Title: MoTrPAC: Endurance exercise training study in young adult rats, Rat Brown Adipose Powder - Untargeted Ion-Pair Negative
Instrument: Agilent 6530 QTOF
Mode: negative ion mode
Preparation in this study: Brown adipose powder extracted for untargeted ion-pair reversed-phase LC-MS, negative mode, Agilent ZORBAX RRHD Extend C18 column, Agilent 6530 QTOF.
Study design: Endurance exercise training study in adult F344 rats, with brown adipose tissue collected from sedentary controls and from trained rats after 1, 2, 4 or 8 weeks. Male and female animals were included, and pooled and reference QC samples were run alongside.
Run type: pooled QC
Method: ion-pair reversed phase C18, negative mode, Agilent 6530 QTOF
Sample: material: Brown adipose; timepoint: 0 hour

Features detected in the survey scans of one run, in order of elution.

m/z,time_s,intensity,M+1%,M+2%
725.365,890,5.2e3,60,-
496.143,890,4.4e3,-,-
662.366,890,3.9e3,-,-
535.240,890,3.7e3,-,-
581.119,890,3.7e3,-,-
694.235,890,3.5e3,-,-
690.298,891,1.0e4,-,-
868.517,891,1.0e4,52,-
826.468,891,8.3e3,-,-
670.234,891,8.3e3,-,-
745.389,891,8.2e3,46,-
727.378,891,7.5e3,51,-
651.375,891,7.1e3,-,-
713.362,891,6.5e3,26,-
711.344,891,6.1e3,41,-
682.392,891,6.0e3,40,-
664.380,891,6.0e3,38,-
731.374,891,5.9e3,44,-
755.211,891,4.6e3,-,-
848.451,891,4.2e3,-,-
860.254,891,4.0e3,-,-
668.378,891,3.7e3,49,-
650.367,891,3.5e3,-,-
295.228,891,3.4e3,-,-
412.163,891,3.3e3,-,-
669.297,891,2.9e3,-,-
933.432,891,2.6e3,-,-
954.496,891,2.6e3,-,-
471.215,891,2.3e3,-,-
653.374,891,2.3e3,-,-
659.341,891,2.3e3,-,-
653.301,892,9.7e3,38,-
411.165,892,9.6e3,-,-
407.187,892,7.0e3,-,-
557.384,892,6.9e3,-,-
552.331,892,6.9e3,32,-
976.306,892,5.9e3,40,-
645.307,892,4.7e3,-,-
378.156,892,3.4e3,-,-
773.413,892,3.2e3,-,-
